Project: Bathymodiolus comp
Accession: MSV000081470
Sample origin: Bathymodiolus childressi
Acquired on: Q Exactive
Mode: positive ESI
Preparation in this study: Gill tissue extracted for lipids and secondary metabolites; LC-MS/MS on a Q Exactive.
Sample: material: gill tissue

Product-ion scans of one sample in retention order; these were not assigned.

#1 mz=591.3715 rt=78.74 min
major: 591.3714
minor: 80.9480; 81.0700; 82.9453; 90.9771; 135.1623; 158.9638; 216.9229; 218.9201; 226.9514; 305.8973; 350.9838; 387.0074; 545.3638

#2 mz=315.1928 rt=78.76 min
major: 254.2117; 254.2479; 269.2666
minor: 51.9406; 62.9823; 84.0814; 102.9485; 116.9640; 132.9588; 144.9949; 163.0054; 197.9202; 219.8751; 220.8839; 240.2326; 255.1554; 255.2144; 255.2517; 257.1000; 268.2626; 270.2422; 270.2700; 308.8072

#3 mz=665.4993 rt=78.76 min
major: 90.9771; 130.0031; 148.0134; 198.9566; 226.9515; 540.4753; 548.6763; 558.4853
minor: 62.9825; 80.9484; 82.9454; 101.9717; 158.9642; 208.8923; 216.9225; 218.9194; 248.0638; 334.9273; 383.1819; 424.4417; 500.4815; 516.6509; 518.6295; 530.6653; 532.6809; 534.6611; 536.6368; 541.4810; 546.6626; 547.6655; 549.6772; 559.4901; 562.6929; 564.6727

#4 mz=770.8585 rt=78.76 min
major: 90.9770; 158.9641; 226.9518; 468.7383; 482.7536; 496.7700
minor: 66.9475; 80.9485; 184.0732; 216.9226; 307.1354; 430.7387; 440.7066; 443.1275; 454.7220; 463.1530; 464.7390; 467.7432; 469.7401; 480.7596; 481.7575; 483.7550; 494.7714; 495.7727; 497.7671; 498.7489; 510.7825; 516.7605; 528.7612; 530.7758; 541.8033; 558.8074; 564.7791; 572.8209; 578.7944; 603.8368

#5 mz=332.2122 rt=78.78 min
major: 270.2698; 332.2122
minor: 80.9484; 98.9845; 103.9564; 268.2633; 269.2668; 271.2723; 322.9024

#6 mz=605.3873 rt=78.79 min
major: 605.3870
minor: 62.9823; 77.0246; 80.9484; 90.9772; 128.9533; 158.9639; 206.8943; 216.9226; 226.9515; 410.9771

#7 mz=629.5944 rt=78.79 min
major: 80.9481; 90.9770; 158.9639; 216.9229; 226.9510; 240.2319; 268.2636; 301.1411; 301.2850; 329.3161
minor: 62.9824; 81.0699; 82.9452; 111.0573; 140.1022; 176.0137; 208.1685; 218.9209; 241.2348; 250.8957; 269.2655; 300.8955; 330.3180; 352.8970

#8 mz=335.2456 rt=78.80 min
major: 62.9825; 80.9485; 90.9772; 219.8754; 238.2166; 274.1932; 303.1410; 308.8080
minor: 57.0706; 82.9454; 102.9484; 103.9563; 116.9642; 119.9512; 131.9875; 132.9587; 144.9585; 201.8642; 208.8837; 218.8681; 220.8841; 225.8863; 226.8935; 236.8785; 239.2192; 250.8935; 253.8815; 254.8880; 264.9115; 275.1971; 280.8152; 291.8049; 309.8118; 320.9049; 324.9007; 326.8186

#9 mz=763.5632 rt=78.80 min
major: 198.9743; 763.5646
minor: 80.9487; 90.9771; 120.9667; 146.9828; 158.9642; 176.9928; 199.9780; 216.9227; 216.9848; 218.9207; 226.9523; 257.0772; 299.1965; 317.8660; 435.1879; 487.2450; 509.2303; 510.2296; 622.4850; 623.8583; 670.9482

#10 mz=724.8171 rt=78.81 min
major: 90.9770; 158.9636; 198.9568; 226.9514; 454.7228; 468.7379; 482.7533; 484.7325; 504.7773; 505.7482; 519.7638; 542.7006; 544.7905; 549.8123; 556.7194; 562.6903; 576.7080; 590.7227; 592.7023
minor: 80.9484; 216.9236; 218.9198; 440.7076; 467.7417; 469.7403; 483.7532; 490.7621; 502.7434; 518.7927; 526.7062; 541.7719; 548.6738; 577.6896; 578.6869; 580.8279; 591.6992

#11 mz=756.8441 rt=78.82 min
major: 80.9483; 90.9770; 158.9638; 184.0737; 216.9230; 226.9519; 688.4826
minor: 62.9825; 64.9291; 82.9451; 198.9740; 218.9198; 295.8181; 310.0938; 427.2093; 468.7385; 482.7556; 689.4901

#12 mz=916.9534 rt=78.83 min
major: 80.9484; 90.9771; 158.9640; 216.9232; 226.9512; 319.8334; 337.8455; 351.8593; 381.8717; 395.8860; 409.9021; 454.8072; 456.7878; 470.8059
minor: 198.9572; 198.9751; 218.9195; 305.8173; 323.8293; 333.8498; 350.8503; 363.8574; 364.7402; 364.8690; 367.8553; 382.8729; 396.7702; 413.8976; 427.9182; 440.7910; 442.7722; 468.8242; 484.8197; 498.8335; 512.8486; 876.3491

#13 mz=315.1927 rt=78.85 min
major: 254.2119; 254.2481; 269.2668
minor: 51.9407; 62.9824; 70.0657; 80.9484; 84.0814; 102.9485; 116.9642; 119.9513; 132.9585; 144.9954; 163.0056; 197.9200; 215.0893; 220.8837; 240.2328; 255.1568; 255.2151; 255.2511; 268.2636; 270.2425; 270.2697; 308.8085

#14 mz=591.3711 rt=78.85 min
major: 591.3712
minor: 62.9821; 79.0765; 80.9480; 82.9448; 90.9772; 158.9635; 185.9257; 216.9221; 226.9504; 545.3625

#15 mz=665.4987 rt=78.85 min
major: 90.9771; 130.0030; 148.0134; 198.9566; 226.9513; 540.4755; 558.4854
minor: 62.9823; 76.0358; 80.9485; 82.9455; 158.9640; 216.9231; 218.9204; 408.2199; 455.2812; 500.4863; 516.6504; 530.6656; 534.6606; 541.4801; 546.6577; 548.6761; 549.6829; 550.6619; 558.3964; 559.4872; 562.6903; 564.6691; 570.9424

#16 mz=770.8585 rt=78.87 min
major: 90.9770; 158.9640; 226.9516; 468.7383; 482.7538; 496.7695; 572.8210
minor: 80.9482; 81.0706; 184.0731; 216.9228; 282.9669; 307.1346; 362.9264; 440.7070; 443.1279; 450.7249; 454.7220; 464.7468; 467.7447; 469.7396; 480.7582; 481.7565; 483.7554; 484.7363; 494.7720; 495.7724; 497.7674; 498.7490; 510.7855; 512.7684; 516.7615; 530.7748; 558.8035; 564.7792; 578.7954

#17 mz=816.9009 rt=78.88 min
major: 80.9484; 90.9770; 146.9818; 158.9644; 216.9236; 226.9513; 374.7845; 386.7830; 400.7992; 414.8154; 420.7908; 423.8315; 428.8308; 432.8257; 434.8051; 437.8466; 448.8224; 481.8720; 495.8901; 496.7692
minor: 86.0969; 198.9735; 218.9199; 372.7679; 388.8002; 404.7977; 405.8228; 418.8086; 446.8408; 482.7523; 482.8817; 483.8543; 496.8859; 510.7849; 586.8384; 633.5167

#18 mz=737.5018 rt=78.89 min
major: 737.5040
minor: 60.9297; 62.9821; 80.9484; 82.9454; 90.9771; 120.9664; 146.9820; 158.9636; 188.0831; 198.9575; 198.9744; 216.9217; 226.9512; 339.1587; 365.8885; 386.4234; 496.7307; 502.1850; 574.7132; 592.1431; 667.5596; 718.4539

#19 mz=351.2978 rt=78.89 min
major: 290.2452
minor: 82.0270; 139.0155; 196.9734; 198.9700; 250.8928; 272.9824; 274.9789; 277.2386; 291.2482; 292.2621; 336.2745; 340.9111; 351.2971

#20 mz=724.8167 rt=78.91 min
major: 66.9116; 90.9771; 158.9638; 226.9518; 440.7072; 454.7223; 468.7380; 482.7540; 484.7338; 502.7437; 504.7798; 505.7535; 518.7933; 519.7677; 542.7067; 544.7936; 556.7169; 562.6937; 576.7069; 578.6859; 590.7230
minor: 80.9483; 198.9566; 216.9238; 456.7035; 467.7415; 481.7588; 483.7561; 490.7624; 526.7067; 546.6633; 548.6768; 549.8099; 555.7852; 560.6850; 592.7039

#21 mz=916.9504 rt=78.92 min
major: 80.9484; 90.9771; 158.9643; 216.9220; 226.9517; 337.8451; 351.8601; 381.8701; 395.8863; 409.9024; 440.7924; 454.8081; 456.7876; 468.8223; 484.8193; 498.8352; 512.8496
minor: 198.9561; 198.9734; 305.8179; 319.8339; 323.8293; 333.8528; 364.7405; 364.8679; 367.8569; 382.7500; 410.9055; 413.8968; 426.7794; 427.9136; 442.7706; 470.8026; 485.8199; 526.8708; 763.4438

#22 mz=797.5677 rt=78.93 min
major: 66.8919; 80.9485; 90.9771; 158.9642; 184.0739; 207.0273; 216.9230; 218.0551; 219.0634; 221.0421; 222.0492; 226.9510; 251.0527; 273.1096; 749.5416; 764.5701; 765.5476; 766.5408; 779.5540; 797.5581
minor: 81.0705; 167.9801; 191.0318; 192.0400; 198.9745; 205.0112; 218.9204; 223.0207; 236.0666; 238.0462; 257.0798; 409.2365; 730.4365; 737.5421; 750.5501; 782.4899

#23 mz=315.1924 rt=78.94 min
major: 254.2096; 254.2460; 269.2667
minor: 51.9405; 62.9825; 70.0654; 84.0813; 102.9485; 116.9639; 119.9506; 131.9866; 144.9941; 163.0059; 197.9186; 215.0872; 218.1890; 240.2324; 255.1547; 255.2151; 255.2493; 268.2625; 270.2406; 270.2682; 308.8052

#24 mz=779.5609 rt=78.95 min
major: 705.5216; 779.5585
minor: 67.0053; 80.9485; 81.0707; 90.9772; 120.9665; 130.0970; 146.9821; 158.9650; 181.2143; 221.0436; 226.9524; 422.8870; 546.3550; 677.5261; 678.5335; 706.5258; 754.9523

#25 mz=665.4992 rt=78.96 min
major: 90.9770; 130.0029; 148.0134; 198.9570; 226.9510; 540.4741; 548.6768; 558.4855
minor: 62.9824; 65.8994; 80.9484; 82.9454; 101.9723; 102.9919; 158.9638; 198.9740; 216.9237; 218.9208; 500.4812; 516.6536; 519.4968; 520.6455; 530.6652; 531.6622; 532.6465; 534.6621; 535.6556; 541.4782; 549.6718; 550.6588; 559.4875; 562.6904; 563.6892; 564.6714

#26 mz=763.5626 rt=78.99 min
major: 763.5635
minor: 57.0495; 112.8599; 178.9832; 198.9755; 220.0451; 748.7513

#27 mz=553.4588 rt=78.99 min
major: 553.4590
minor: 62.9823; 69.8780; 77.9694; 80.9482; 81.0705; 82.9453; 90.9771; 158.9641; 213.9433; 216.9228; 222.8791; 226.9521; 232.9086; 248.9554; 290.8682; 294.9559; 339.1577; 427.2131; 452.1053; 515.7529

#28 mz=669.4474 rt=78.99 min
major: 669.4489
minor: 62.9823; 80.9484; 90.9771; 158.9647; 182.9352; 198.9569; 213.9444; 216.9234; 218.9212; 226.9506; 286.9920; 339.1596; 589.4362

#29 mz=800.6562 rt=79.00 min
major: 59.0612; 60.0816
minor: 60.0564; 80.9483; 90.9771; 120.9665; 158.9644; 164.0075; 198.9577; 216.9230; 218.9199; 226.9516; 334.9337; 706.0458; 732.4534; 733.4490

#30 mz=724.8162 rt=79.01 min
major: 80.9485; 90.9771; 158.9639; 226.9522; 440.7079; 454.7227; 456.7033; 468.7385; 482.7546; 484.7354; 502.7476; 504.7811; 505.7452; 519.7648; 542.7020; 544.7934; 548.6743; 549.8105; 556.7191; 562.6917; 576.7073; 578.6849; 590.7246
minor: 66.9743; 198.9569; 216.9227; 467.7410; 469.7421; 490.7628; 518.7922; 526.7085; 528.6865; 555.7858; 560.6993; 574.7188; 592.7039

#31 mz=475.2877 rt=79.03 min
major: 475.2823
minor: 62.9825; 77.9693; 80.9485; 90.9773; 107.0493; 135.0031; 149.0593; 294.9584; 294.9949; 304.9403; 308.9732; 313.1982; 322.9523; 323.9242; 339.1574; 382.8397; 429.2823

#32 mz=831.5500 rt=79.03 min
major: 90.9771; 158.9637; 198.9742; 216.9234; 226.9514; 763.4434; 763.5620; 764.5648
minor: 62.9825; 80.9483; 81.0705; 82.9452; 90.0918; 95.0862; 146.9819; 216.9845; 218.9202; 236.8469; 374.8304; 417.3636; 435.1882; 509.2175; 701.8619; 738.1208; 764.4468; 831.5493

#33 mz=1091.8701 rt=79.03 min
major: 90.9771; 158.9637; 226.9513; 290.2454; 351.2981; 761.4368
minor: 80.9483; 106.9484; 198.9573; 198.9744; 216.9227; 218.9217; 291.2497; 336.2742; 352.9006; 491.3665; 687.4880; 762.4322; 763.5715; 798.2048

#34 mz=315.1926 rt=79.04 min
major: 254.2096; 254.2459; 269.2667
minor: 51.9406; 62.9824; 70.0654; 80.9480; 84.0812; 102.9485; 116.9633; 119.9503; 132.9579; 144.9947; 163.0057; 197.9184; 215.0875; 218.1890; 240.2317; 255.1575; 255.2139; 255.2493; 268.2636; 270.2405; 270.2686; 308.8061

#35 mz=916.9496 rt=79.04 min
major: 80.9484; 90.9771; 158.9642; 216.9224; 226.9516; 319.8335; 337.8449; 381.8706; 395.8865; 409.9020; 454.8069; 456.7879; 470.8020; 512.8494
minor: 146.9821; 198.9567; 198.9737; 305.8182; 333.8481; 350.8534; 351.8604; 364.7406; 364.8667; 367.8538; 382.7528; 395.9347; 396.7673; 396.8889; 413.8979; 426.7757; 427.9116; 440.7933; 442.7729; 468.8225; 484.8199; 498.8325

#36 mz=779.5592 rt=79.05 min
major: 705.5215; 779.5582
minor: 67.0031; 86.0973; 90.9774; 108.9086; 120.9664; 137.8929; 146.9819; 150.8524; 158.9640; 161.1142; 164.0090; 199.9120; 216.9223; 221.0432; 226.9522; 423.0783; 513.5579; 569.3658; 677.5236; 706.5281; 765.1363

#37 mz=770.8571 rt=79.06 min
major: 90.9770; 158.9641; 226.9519; 468.7377; 482.7538; 496.7700; 572.8206
minor: 80.9484; 81.0704; 95.0860; 184.0738; 197.0811; 216.9228; 307.1346; 440.7047; 443.1272; 454.7229; 467.7423; 469.7377; 480.7574; 481.7580; 483.7546; 484.7362; 495.7739; 497.7732; 498.7506; 502.7429; 510.7841; 516.7560; 528.7594; 530.7750; 540.7947; 541.8024; 558.8045; 564.7787; 578.7959

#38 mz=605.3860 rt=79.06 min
major: 605.3870
minor: 62.9825; 80.9483; 90.9771; 128.9536; 158.9641; 206.8936; 216.9227; 226.9515; 534.6573; 561.2089

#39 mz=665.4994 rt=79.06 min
major: 90.9771; 130.0030; 148.0133; 198.9565; 226.9514; 540.4748; 548.6754; 558.4854
minor: 62.9824; 67.0791; 67.9441; 80.9484; 81.0706; 101.9717; 116.0656; 130.9692; 158.9638; 216.9226; 218.9199; 250.0842; 516.6530; 520.6443; 530.6664; 534.6580; 541.4786; 546.6600; 549.6713; 559.4871; 562.6903; 563.6923; 564.6730; 651.9540

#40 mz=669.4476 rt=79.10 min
major: 80.9483; 90.9772; 158.9639; 216.9230; 226.9513; 669.4498
minor: 62.9823; 82.9454; 198.9577; 280.9398; 286.9913; 339.1583; 550.4966; 589.4273
